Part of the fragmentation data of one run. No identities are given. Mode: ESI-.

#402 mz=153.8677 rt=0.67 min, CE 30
+++, >25% at m/z 153.8678.
+, <5% at m/z 61.9870,50.0126,80.9915,116.0196,81.9355.

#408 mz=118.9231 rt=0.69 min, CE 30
+++, >25% at m/z 118.9233.
+, <5% at m/z 55.3498,74.3533,66.7987,52.3184,50.9867,67.5006,53.4968.

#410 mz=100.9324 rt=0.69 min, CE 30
+++, >25% at m/z 100.9324.
+, <5% at m/z 97.0071.

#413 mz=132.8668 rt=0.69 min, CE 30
+++, >25% at m/z 132.8670.
+, <5% at m/z 115.9192,53.3060,67.7082,111.3738,81.2809.

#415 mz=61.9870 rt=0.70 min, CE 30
+++, >25% at m/z 61.9870.

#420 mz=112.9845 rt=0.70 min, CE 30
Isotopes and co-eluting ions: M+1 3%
+++, >25% at m/z 59.7428,100.3161,75.5242.

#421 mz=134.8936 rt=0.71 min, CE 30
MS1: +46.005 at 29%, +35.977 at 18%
+++, >25% at m/z 134.8937.
+, <5% at m/z 64.2993,73.3706,51.0750,88.6335,101.7510.

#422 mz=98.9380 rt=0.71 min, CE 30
+++, >25% at m/z 98.9380.
++, 5-25% at m/z 69.8849.

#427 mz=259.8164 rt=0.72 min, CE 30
+++, >25% at m/z 221.8424,223.8393.
++, 5-25% at m/z 259.8165.

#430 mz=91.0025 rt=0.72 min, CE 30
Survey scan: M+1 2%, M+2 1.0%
+++, >25% at m/z 74.3605,70.0187,70.2673,67.3199,75.5423.

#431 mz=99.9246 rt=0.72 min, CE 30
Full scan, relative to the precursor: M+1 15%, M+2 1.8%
+++, >25% at m/z 99.9246.
+, <5% at m/z 51.0331.

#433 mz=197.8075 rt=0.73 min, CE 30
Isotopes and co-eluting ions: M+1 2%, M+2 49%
+++, >25% at m/z 197.8076,162.8384,160.8414.

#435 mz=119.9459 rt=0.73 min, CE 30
+++, >25% at m/z 61.9871.

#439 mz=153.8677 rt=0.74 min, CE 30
+++, >25% at m/z 153.8678.
+, <5% at m/z 61.9871.

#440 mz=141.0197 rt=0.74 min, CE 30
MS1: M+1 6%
+++, >25% at m/z 114.0087,141.0195.
++, 5-25% at m/z 65.0133.

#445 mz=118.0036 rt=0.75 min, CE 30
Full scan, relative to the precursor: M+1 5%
+++, >25% at m/z 118.0037.
++, 5-25% at m/z 100.9250,65.9972.
+, <5% at m/z 66.0263,70.9117,56.0587.

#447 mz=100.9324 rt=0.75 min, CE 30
+++, >25% at m/z 100.9324,99.9247.
+, <5% at m/z 100.9122.

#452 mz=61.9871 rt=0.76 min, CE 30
+++, >25% at m/z 61.9870.

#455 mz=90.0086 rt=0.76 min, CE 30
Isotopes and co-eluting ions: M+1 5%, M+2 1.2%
+++, >25% at m/z 90.0086.

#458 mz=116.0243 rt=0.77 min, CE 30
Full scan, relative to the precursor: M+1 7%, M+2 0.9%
+++, >25% at m/z 116.0243,65.0132.
++, 5-25% at m/z 89.0133.

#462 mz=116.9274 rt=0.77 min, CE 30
+++, >25% at m/z 116.9275.
++, 5-25% at m/z 99.9246,90.0086.
+, <5% at m/z 65.0133,66.0166.

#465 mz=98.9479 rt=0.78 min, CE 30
+++, >25% at m/z 98.9479.
+, <5% at m/z 82.9529.

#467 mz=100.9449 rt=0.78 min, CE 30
+++, >25% at m/z 100.9449.
+, <5% at m/z 84.9500.

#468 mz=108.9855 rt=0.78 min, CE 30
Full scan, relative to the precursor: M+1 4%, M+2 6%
+++, >25% at m/z 81.9745.
++, 5-25% at m/z 108.9855.

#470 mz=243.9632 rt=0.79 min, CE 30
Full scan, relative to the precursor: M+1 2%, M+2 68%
+++, >25% at m/z 98.9479.

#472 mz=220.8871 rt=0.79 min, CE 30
+++, >25% at m/z 98.9479.
++, 5-25% at m/z 220.8873.

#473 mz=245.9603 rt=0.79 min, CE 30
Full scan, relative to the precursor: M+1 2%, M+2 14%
+++, >25% at m/z 98.9479,100.9450.

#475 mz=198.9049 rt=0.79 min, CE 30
+++, >25% at m/z 98.9479.

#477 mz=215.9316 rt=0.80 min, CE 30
+++, >25% at m/z 98.9479.

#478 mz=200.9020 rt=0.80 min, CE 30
+++, >25% at m/z 100.9450,98.9479.

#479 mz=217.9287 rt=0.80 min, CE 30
+++, >25% at m/z 98.9479,100.9450.
+, <5% at m/z 134.8937.

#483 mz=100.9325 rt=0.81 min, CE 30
+++, >25% at m/z 84.9500.

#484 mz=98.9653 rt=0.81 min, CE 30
+++, >25% at m/z 82.9530.

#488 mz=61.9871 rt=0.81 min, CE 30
+++, >25% at m/z 61.9871.

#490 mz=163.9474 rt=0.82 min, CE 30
+++, >25% at m/z 83.9901.
++, 5-25% at m/z 163.9473.

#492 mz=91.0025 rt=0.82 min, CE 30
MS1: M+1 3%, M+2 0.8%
+++, >25% at m/z 64.6801,51.6593,64.3232.

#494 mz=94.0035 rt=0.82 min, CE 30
+++, >25% at m/z 94.0036,64.0054.
++, 5-25% at m/z 83.0206,66.0131.

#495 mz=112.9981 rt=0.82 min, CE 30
+++, >25% at m/z 85.0031,112.9980.
++, 5-25% at m/z 68.9944,67.0878,86.0671.

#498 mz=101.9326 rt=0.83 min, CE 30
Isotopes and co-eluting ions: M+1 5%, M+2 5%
+++, >25% at m/z 101.9327,99.9246.
+, <5% at m/z 69.7018,92.7778.

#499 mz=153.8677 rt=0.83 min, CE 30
+++, >25% at m/z 153.8678.

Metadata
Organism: Arabidopsis thaliana
Acquired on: Thermo Q Exactive HF hybrid Orbitrap
Preparation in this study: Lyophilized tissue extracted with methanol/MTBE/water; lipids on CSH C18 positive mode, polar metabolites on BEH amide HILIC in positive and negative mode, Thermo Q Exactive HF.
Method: HILIC amide, negative mode
Material: plant tissue
Title: Arabidopsis Nit1 knockout metabolomics
